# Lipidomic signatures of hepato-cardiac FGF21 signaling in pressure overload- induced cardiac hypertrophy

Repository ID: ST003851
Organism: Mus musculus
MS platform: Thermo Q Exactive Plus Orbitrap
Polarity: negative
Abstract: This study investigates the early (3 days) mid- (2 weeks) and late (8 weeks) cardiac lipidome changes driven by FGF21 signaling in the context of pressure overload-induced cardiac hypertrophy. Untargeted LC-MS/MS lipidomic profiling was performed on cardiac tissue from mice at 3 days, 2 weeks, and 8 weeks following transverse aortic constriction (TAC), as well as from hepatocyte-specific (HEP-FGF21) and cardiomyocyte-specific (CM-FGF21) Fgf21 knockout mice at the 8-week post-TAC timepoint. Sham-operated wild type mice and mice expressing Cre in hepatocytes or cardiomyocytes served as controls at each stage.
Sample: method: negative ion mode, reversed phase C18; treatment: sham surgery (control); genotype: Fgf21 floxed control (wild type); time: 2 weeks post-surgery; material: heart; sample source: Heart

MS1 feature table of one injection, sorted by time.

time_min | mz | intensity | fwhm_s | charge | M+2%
2.00 | 195.007 | 6.9e4 | 10 | - | -
2.00 | 397.011 | 6.2e4 | 14 | - | -
2.00 | 501.036 | 6.2e4 | 26 | - | -
2.01 | 486.193 | 2.1e5 | 6 | 1 | -
2.01 | 429.196 | 1.6e5 | 6 | - | -
2.01 | 341.004 | 1.1e5 | 26 | - | -
2.01 | 257.005 | 9.0e4 | 12 | - | -
2.01 | 301.012 | 7.6e4 | 11 | - | -
2.01 | 479.034 | 7.3e4 | 24 | - | -
2.01 | 533.043 | 6.9e4 | 11 | - | -
2.01 | 543.047 | 6.4e4 | 19 | - | -
2.01 | 193.086 | 6.3e4 | 25 | - | -
2.01 | 473.283 | 6.2e4 | 6 | - | -
2.02 | 373.011 | 1.2e5 | 10 | - | -
2.02 | 333.019 | 8.8e4 | 24 | - | -
2.02 | 437.023 | 8.2e4 | 13 | - | -
2.02 | 419.033 | 8.0e4 | 13 | - | -
2.02 | 230.988 | 7.4e4 | 6 | - | -
2.02 | 308.998 | 6.9e4 | 25 | - | -
2.02 | 455.014 | 6.8e4 | 12 | - | -
2.02 | 429.037 | 6.3e4 | 10 | - | -
2.02 | 367.020 | 6.2e4 | 24 | - | -
2.03 | 667.533 | 2.0e5 | 6 | - | -
2.03 | 668.537 | 1.5e5 | 5 | - | -
2.03 | 355.020 | 1.3e5 | 23 | - | -
2.03 | 415.022 | 9.8e4 | 11 | - | -
2.03 | 547.022 | 7.8e4 | 24 | - | -
2.03 | 154.991 | 7.3e4 | 24 | - | -
2.03 | 666.538 | 7.3e4 | 4 | 2 | -
2.03 | 412.193 | 6.9e4 | 6 | - | -
2.03 | 397.031 | 6.6e4 | 24 | - | -
2.03 | 611.034 | 6.4e4 | 24 | - | -
2.03 | 527.035 | 6.3e4 | 22 | - | -
2.04 | 353.025 | 9.3e4 | 21 | - | -
2.04 | 371.015 | 8.2e4 | 24 | - | -
2.04 | 503.155 | 7.2e4 | 7 | - | -
2.05 | 241.010 | 1.7e5 | 11 | - | -
2.05 | 323.014 | 1.2e5 | 23 | - | -
2.05 | 273.017 | 1.1e5 | 9 | - | -
2.05 | 197.002 | 8.6e4 | 11 | - | -
2.05 | 529.031 | 7.5e4 | 22 | - | -
2.05 | 395.015 | 7.2e4 | 12 | - | -
2.05 | 559.041 | 7.0e4 | 22 | - | -
2.05 | 271.001 | 6.7e4 | 13 | - | -
2.05 | 519.027 | 6.7e4 | 26 | - | -
2.06 | 262.995 | 8.7e4 | 25 | - | -
2.06 | 423.009 | 6.2e4 | 30 | - | -
2.06 | 303.233 | 6.1e4 | 6 | - | -
2.07 | 336.994 | 6.6e4 | 9 | - | -
2.08 | 403.159 | 1.8e5 | 7 | - | -
2.08 | 385.011 | 6.5e4 | 30 | - | -
2.08 | 245.004 | 6.5e4 | 2 | - | -
2.14 | 219.832 | 1.1e5 | 47 | - | -
2.16 | 429.175 | 9.0e4 | 6 | - | -
2.17 | 287.904 | 1.4e5 | 50 | - | -
2.18 | 554.383 | 7.9e4 | 8 | 1 | -
2.19 | 212.997 | 7.2e4 | 27 | - | -
2.20 | 401.881 | 1.8e5 | 48 | - | -
2.23 | 408.162 | 1.6e5 | 7 | 1 | -
2.32 | 417.877 | 8.8e4 | 48 | - | -
2.33 | 215.845 | 2.2e5 | 50 | - | -
2.38 | 300.785 | 9.5e4 | 53 | - | -
2.56 | 229.861 | 8.6e4 | 49 | - | -
2.61 | 197.856 | 8.5e4 | 49 | - | -
2.63 | 277.875 | 6.9e4 | 48 | - | -
2.64 | 234.820 | 9.4e4 | 51 | - | -
2.66 | 299.777 | 6.8e4 | 43 | - | -
2.70 | 256.955 | 7.5e4 | 50 | - | -
2.72 | 200.851 | 1.7e5 | 48 | - | -
2.82 | 442.207 | 1.5e5 | 8 | - | -
2.84 | 356.162 | 8.4e4 | 3 | - | -
2.86 | 384.162 | 2.5e5 | 6 | 1 | -
2.86 | 498.139 | 9.4e4 | 5 | - | -
2.86 | 212.997 | 8.7e4 | 6 | - | -
2.87 | 230.988 | 6.4e4 | 6 | - | -
2.91 | 355.020 | 1.5e5 | 16 | - | -
2.91 | 291.008 | 1.2e5 | 15 | - | -
2.91 | 162.998 | 8.2e4 | 15 | - | -
2.91 | 305.023 | 8.1e4 | 14 | - | -
2.91 | 501.036 | 7.2e4 | 14 | - | -
2.91 | 223.019 | 6.6e4 | 16 | - | -
2.92 | 387.027 | 1.0e5 | 12 | - | -
2.92 | 415.022 | 1.0e5 | 15 | - | -
2.92 | 186.998 | 9.0e4 | 15 | - | -
2.92 | 437.024 | 8.9e4 | 14 | - | -
2.92 | 229.009 | 8.6e4 | 16 | - | -
2.92 | 245.004 | 8.3e4 | 11 | - | -
2.92 | 301.012 | 8.3e4 | 15 | - | -
2.92 | 230.988 | 7.9e4 | 9 | - | -
2.92 | 397.031 | 7.7e4 | 15 | - | -
2.92 | 220.887 | 7.7e4 | 7 | - | -
2.92 | 657.057 | 7.6e4 | 11 | - | -
2.92 | 435.028 | 7.4e4 | 16 | - | -
2.92 | 419.033 | 7.4e4 | 16 | - | -
2.92 | 463.023 | 7.1e4 | 16 | - | -
2.92 | 451.039 | 6.9e4 | 15 | - | -
2.92 | 435.008 | 6.6e4 | 13 | - | -
2.92 | 413.026 | 6.3e4 | 14 | - | -
2.92 | 565.049 | 6.1e4 | 14 | - | -
2.92 | 519.027 | 8.0e4 | 18 | - | -
